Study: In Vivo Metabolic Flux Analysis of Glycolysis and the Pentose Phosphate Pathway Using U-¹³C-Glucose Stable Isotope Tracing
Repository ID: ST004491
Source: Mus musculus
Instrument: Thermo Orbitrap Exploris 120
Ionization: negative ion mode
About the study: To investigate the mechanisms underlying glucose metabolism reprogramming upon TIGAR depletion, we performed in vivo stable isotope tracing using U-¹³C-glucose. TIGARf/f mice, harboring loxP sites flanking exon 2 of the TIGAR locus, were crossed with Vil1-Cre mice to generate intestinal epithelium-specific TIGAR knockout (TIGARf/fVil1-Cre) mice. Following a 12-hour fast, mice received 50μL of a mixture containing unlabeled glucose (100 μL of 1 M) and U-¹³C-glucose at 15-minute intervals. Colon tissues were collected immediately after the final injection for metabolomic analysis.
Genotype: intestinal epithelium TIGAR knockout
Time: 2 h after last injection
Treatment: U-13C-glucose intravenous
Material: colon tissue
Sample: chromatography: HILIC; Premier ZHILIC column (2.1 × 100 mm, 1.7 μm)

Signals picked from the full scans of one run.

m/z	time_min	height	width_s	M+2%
74.0247	2.89	4.0e5	2	-
241.0466	2.89	3.7e5	2	-
258.0750	2.89	9.1e5	2	33
112.0517	2.89	7.0e5	12	19
191.0197	2.89	4.3e5	5	-
134.0472	2.89	3.1e5	4	-
90.0277	2.90	1.8e6	2	-
160.9355	2.90	6.5e5	1	-
168.9894	2.92	3.6e5	7	-
170.8332	2.92	9.8e5	2	52
114.9341	2.92	4.7e5	2	-
114.9493	2.92	3.9e5	2	-
118.9269	2.92	2.5e5	2	-
165.8373	2.93	6.5e5	1	-
168.8362	2.93	6.3e5	6	-
103.0401	2.93	1.3e6	3	-
73.0295	2.93	1.1e6	2	-
134.8947	2.93	9.1e5	3	-
163.8403	2.93	6.8e5	2	-
167.8344	2.93	2.4e5	8	-
159.9392	2.94	5.4e5	13	-
142.9249	2.94	2.4e5	16	-
134.8947	2.95	8.5e5	6	-
85.0043	2.95	3.2e5	7	-
163.8403	2.96	6.2e5	2	-
114.9341	2.98	4.5e5	2	-
160.9355	2.98	9.7e5	7	-
190.9860	2.98	3.1e5	11	-
112.0516	2.98	5.4e5	2	-
211.9292	2.99	3.5e5	9	-
116.0717	2.99	2.8e5	1	-
411.9355	3.00	3.2e5	26	-
114.9341	3.00	4.6e5	2	-
238.9128	3.00	3.1e5	27	-
139.9846	3.01	2.5e6	3	-
268.8555	3.01	2.7e5	3	-
243.0180	3.02	1.2e6	4	4
160.9359	3.02	8.4e5	1	-
114.9493	3.02	4.1e5	2	-
300.0395	3.03	1.9e6	3	5
168.9893	3.03	3.1e5	3	-
112.0517	3.03	5.9e5	4	-
265.1479	3.04	8.3e5	12	5
350.0893	3.04	7.0e5	3	-
258.0833	3.04	5.8e5	4	16
233.0104	3.04	4.4e5	4	-
251.0209	3.04	3.6e5	4	-
198.0748	3.04	2.4e5	4	-
293.1798	3.04	2.4e5	25	-
293.0316	3.05	1.2e6	4	-
244.9426	3.05	1.1e6	4	60
232.0125	3.05	3.9e5	4	-
268.9871	3.05	3.7e5	4	-
208.9659	3.05	3.7e5	4	-
326.0450	3.05	3.2e5	2	-
292.0337	3.05	2.7e5	5	47
91.0311	3.06	2.5e5	2	-
114.9341	3.06	5.0e5	2	-
134.0472	3.06	3.3e5	21	-
118.9269	3.06	2.9e5	8	-
117.9287	3.07	1.1e6	9	-
112.0517	3.07	5.9e5	1	-
190.9859	3.07	2.6e5	1	-
160.9360	3.07	7.3e5	1	-
423.0588	3.07	2.4e5	3	-
391.0326	3.08	3.2e5	2	-
91.0311	3.08	2.5e5	4	-
195.9058	3.09	4.7e5	26	-
152.0023	3.09	4.6e5	2	-
216.8538	3.10	6.4e5	17	-
163.8403	3.10	6.9e5	3	-
134.8947	3.11	1.6e6	3	-
165.8373	3.11	7.0e5	1	-
112.0517	3.11	6.1e5	4	-
206.0459	3.11	1.6e6	2	-
328.0453	3.11	1.0e6	2	-
162.0561	3.11	6.0e5	2	-
211.0282	3.11	3.0e5	2	-
129.0193	3.12	7.3e5	6	-
103.0401	3.12	3.3e5	4	-
314.0188	3.12	8.7e5	2	6
189.0405	3.12	1.8e6	3	1
163.8403	3.12	6.8e5	2	-
165.8373	3.12	6.6e5	4	-
88.0404	3.12	2.9e5	19	-
118.9269	3.12	2.7e5	3	-
129.0194	3.13	7.7e5	2	-
114.9341	3.13	5.2e5	1	-
112.0516	3.15	5.6e5	1	-
163.8403	3.16	6.2e5	4	-
217.0030	3.16	1.8e6	16	-
117.9287	3.16	1.0e6	5	-
112.0517	3.17	5.7e5	2	-
87.0087	3.17	4.2e5	2	-
211.9292	3.17	4.2e5	9	-
134.8946	3.18	7.1e5	2	-
343.0724	3.19	1.5e6	4	3
238.9688	3.19	3.2e5	30	-
299.0826	3.19	3.0e5	3	-
190.9860	3.19	3.2e5	5	-
189.0404	3.20	1.7e6	1	-
314.0188	3.20	6.4e5	3	7
206.9502	3.20	2.8e5	1	-
296.0082	3.20	2.1e6	3	6
165.0339	3.20	4.7e5	1	-
114.9493	3.20	4.4e5	10	-
87.0087	3.21	9.9e5	3	-
112.0516	3.21	5.8e5	2	-
159.9392	3.21	5.7e5	15	-
206.9502	3.21	3.3e5	2	-
353.1193	3.21	2.5e5	3	-
242.9269	3.21	2.2e6	3	66
291.0159	3.21	1.0e6	4	-
346.0580	3.21	1.0e6	2	10
322.0136	3.21	8.1e5	2	34
92.0345	3.21	7.6e5	5	-
290.0180	3.21	3.4e5	4	51
229.9969	3.21	2.9e5	4	-
230.9947	3.21	2.7e5	3	-
253.0500	3.21	2.6e5	3	-
256.0677	3.21	5.8e5	3	18
266.9714	3.21	4.8e5	4	35
249.0053	3.21	3.2e5	4	-
190.9860	3.21	3.1e5	6	-
191.0197	3.21	2.6e5	7	-
129.0194	3.22	1.2e6	4	-
246.9211	3.22	2.4e5	3	-
90.0277	3.22	3.4e5	9	-
165.0339	3.24	1.2e6	3	6
134.8947	3.24	8.7e5	3	-
165.8373	3.25	4.1e5	2	-
114.9341	3.25	5.4e5	11	-
160.9361	3.26	5.3e5	1	-
357.0263	3.27	5.7e5	4	-
240.8707	3.27	4.8e5	27	-
118.9269	3.27	3.1e5	5	-
356.0285	3.27	2.5e5	4	-
308.9376	3.28	6.4e5	3	65
163.0401	3.28	4.1e5	3	-
322.0783	3.28	3.4e5	4	16
237.8712	3.28	3.3e5	27	-
202.0289	3.28	2.7e5	19	-
117.9287	3.28	1.2e6	8	-
74.0247	3.28	3.6e5	3	-
116.0353	3.29	2.8e5	3	-
162.8934	3.29	2.6e5	27	-
238.8701	3.29	3.5e5	27	-
234.8722	3.29	3.0e5	27	-
377.9851	3.30	3.8e5	15	-
160.9361	3.31	5.8e5	1	-
114.9493	3.31	4.0e5	3	-
165.8373	3.31	5.4e5	5	-
254.0340	3.31	2.6e5	4	-
85.0043	3.32	3.4e5	19	-
218.9583	3.32	3.2e5	30	-
203.0231	3.33	6.5e5	17	-
236.9713	3.33	2.1e6	31	-
141.0169	3.33	1.2e6	29	-
191.9838	3.33	9.1e5	29	-
134.8950	3.33	7.4e5	2	-
167.8344	3.33	2.8e5	4	-
190.9860	3.34	3.3e5	4	-
376.9874	3.34	2.7e5	15	-
202.0263	3.34	5.4e5	17	-
116.9725	3.34	2.6e5	4	-
412.9330	3.34	2.4e5	15	-
114.9493	3.35	3.2e5	1	-
187.8847	3.35	8.3e5	1	-
135.8948	3.35	6.3e5	1	-
143.8949	3.35	3.1e5	2	-
168.8362	3.36	2.0e6	4	-
211.9292	3.36	7.8e5	5	30
169.8314	3.36	7.3e5	1	-
174.8291	3.36	6.1e5	4	-
189.8818	3.36	5.4e5	2	-
190.8592	3.36	3.8e5	1	-
144.8664	3.36	3.5e5	1	-
210.9314	3.36	2.9e5	6	-
85.0043	3.36	2.7e5	4	-
176.9811	3.36	2.5e5	4	-
360.0714	3.37	6.0e5	4	-
116.9286	3.37	1.1e6	1	-
294.7085	3.38	1.9e6	2	-
296.7053	3.38	1.1e6	2	-
293.7104	3.38	9.8e5	2	-
295.7071	3.38	6.1e5	2	-
141.0169	3.38	6.1e5	3	-
290.7155	3.38	6.1e5	2	-
291.7134	3.38	5.0e5	2	-
234.8199	3.38	4.0e5	2	-
297.7035	3.38	4.0e5	2	-
298.7021	3.38	3.9e5	2	-
182.8563	3.38	3.5e5	1	-
153.8686	3.38	1.6e6	4	-
292.7120	3.38	1.5e6	2	-
155.8656	3.38	1.1e6	3	-
235.8001	3.38	8.4e5	4	-
232.7985	3.38	8.1e5	4	-
233.8030	3.38	8.0e5	3	-
240.7985	3.38	2.9e5	2	-
